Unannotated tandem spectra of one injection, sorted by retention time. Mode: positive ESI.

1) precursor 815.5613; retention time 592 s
<10%: 80.9455; 123.0807; 197.0791; 209.0769; 322.1442; 352.8028; 369.1863
>30%: 815.5604

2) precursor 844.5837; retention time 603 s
<10%: 196.8631; 265.1024; 267.1247
>30%: 844.5861

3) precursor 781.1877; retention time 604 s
<10%: 137.0585; 225.0413; 283.0470; 301.0620; 356.0705; 357.0684; 373.1007; 779.5068
10-30%: 355.0674
>30%: 781.1892

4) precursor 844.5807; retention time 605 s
<10%: 295.1528; 311.1498; 783.1881
>30%: 844.5801

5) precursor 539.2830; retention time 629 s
<10%: 295.1459; 536.5751
10-30%: 123.0407; 209.0767; 235.1309; 237.1056; 371.1624; 537.2592
>30%: 282.2810; 537.3404

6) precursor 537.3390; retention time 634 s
<10%: 197.0764
10-30%: 282.2760; 318.7920; 336.8000; 363.7877; 381.8034; 408.7839; 453.7863; 535.3154
>30%: 537.3412

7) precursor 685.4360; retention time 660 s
<10%: 123.0439; 137.0561; 181.0853; 195.0976; 207.1031; 209.0784; 237.1110; 379.1823; 683.4178
>30%: 685.4342

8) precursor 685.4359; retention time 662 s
<10%: 137.0564; 237.1124; 323.1529; 341.1574; 349.2076; 368.1818; 683.6232
10-30%: 267.1216; 683.4276
>30%: 685.4340

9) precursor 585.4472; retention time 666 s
<10%: 123.0379; 137.0587; 158.9673; 179.0680; 209.0763; 237.1086; 341.1543; 582.3685; 583.3728
>30%: 585.4503

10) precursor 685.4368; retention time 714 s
<10%: 123.0415; 158.9646; 218.9215; 226.9488; 235.1273; 237.1087; 251.1163; 311.1523; 683.4404
>30%: 685.4351

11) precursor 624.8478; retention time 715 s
<10%: 193.0817; 197.0802; 216.9202; 415.9763; 477.9917; 540.0041; 541.0124
10-30%: 226.9518; 623.0305
>30%: 622.0269

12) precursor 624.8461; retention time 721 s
<10%: 158.9629; 216.9216; 226.9527; 475.9944; 477.9887; 558.0148; 621.4112
10-30%: 540.0064; 623.0342
>30%: 622.0284

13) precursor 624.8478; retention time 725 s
<10%: 90.9743; 158.9643; 216.9219; 218.9189; 477.9873; 558.0175
10-30%: 226.9511; 540.0067; 623.0314
>30%: 622.0288

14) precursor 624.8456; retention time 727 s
<10%: 90.9767; 216.9212; 218.9225; 393.9760; 477.9845
10-30%: 158.9646; 226.9516; 540.0096; 623.0311
>30%: 622.0294

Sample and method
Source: Acinonyx jubatus
MS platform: maXis
Study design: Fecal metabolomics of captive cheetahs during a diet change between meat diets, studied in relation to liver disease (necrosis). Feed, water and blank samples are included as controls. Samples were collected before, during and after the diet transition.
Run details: method: C18 positive ESI maXis; health: healthy; material: feces
Study: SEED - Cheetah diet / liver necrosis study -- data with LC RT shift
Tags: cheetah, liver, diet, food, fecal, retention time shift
